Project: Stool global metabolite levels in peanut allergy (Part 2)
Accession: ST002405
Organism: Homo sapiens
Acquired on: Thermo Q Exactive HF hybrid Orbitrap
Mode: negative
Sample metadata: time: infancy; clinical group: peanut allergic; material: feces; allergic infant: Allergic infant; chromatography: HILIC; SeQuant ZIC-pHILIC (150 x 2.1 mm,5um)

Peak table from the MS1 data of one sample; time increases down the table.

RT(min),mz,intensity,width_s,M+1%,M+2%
9.43,90.9704,1.4e5,11,-,-
9.43,114.0329,1.2e5,11,-,-
9.43,455.1346,7.0e4,30,-,-
9.43,96.9763,4.4e4,34,-,-
9.45,203.0922,1.5e5,12,-,-
9.45,207.0328,1.4e5,11,-,-
9.45,101.0599,7.1e4,15,-,-
9.45,100.0394,6.1e4,14,-,-
9.45,115.0392,5.3e4,14,-,-
9.45,325.0946,4.3e4,12,-,-
9.47,190.0717,2.1e5,12,11,-
9.47,235.0820,1.8e5,42,-,-
9.47,215.0921,1.6e5,20,-,-
9.47,215.0557,1.4e5,31,-,-
9.47,309.0998,6.1e4,13,-,-
9.47,180.0221,6.1e4,12,-,-
9.47,205.0716,5.9e4,21,-,-
9.47,303.0721,4.8e4,15,-,-
9.50,283.0780,2.1e5,24,-,-
9.50,268.0826,1.1e5,16,-,-
9.50,160.0609,9.7e4,26,-,-
9.50,142.0502,8.5e4,24,-,-
9.50,111.0191,7.8e4,33,-,-
9.50,114.0774,7.7e4,18,-,-
9.50,113.0237,6.7e4,5,-,-
9.50,143.0344,6.2e4,19,-,-
9.50,289.0566,5.3e4,34,-,-
9.52,243.0508,2.7e5,13,10,-
9.52,293.0514,2.4e5,15,10,-
9.52,321.0827,8.3e4,19,-,-
9.52,216.0511,6.2e4,18,-,-
9.52,105.0185,6.2e4,6,-,-
9.52,111.0444,5.9e4,11,-,-
9.52,162.0401,5.6e4,14,-,-
9.52,358.0993,4.7e4,13,-,-
9.54,307.0670,2.8e5,26,-,-
9.54,145.0499,1.0e5,36,-,-
9.54,200.0560,5.0e4,27,-,-
9.58,250.0932,4.2e4,17,-,-
9.60,202.0481,2.3e5,18,-,-
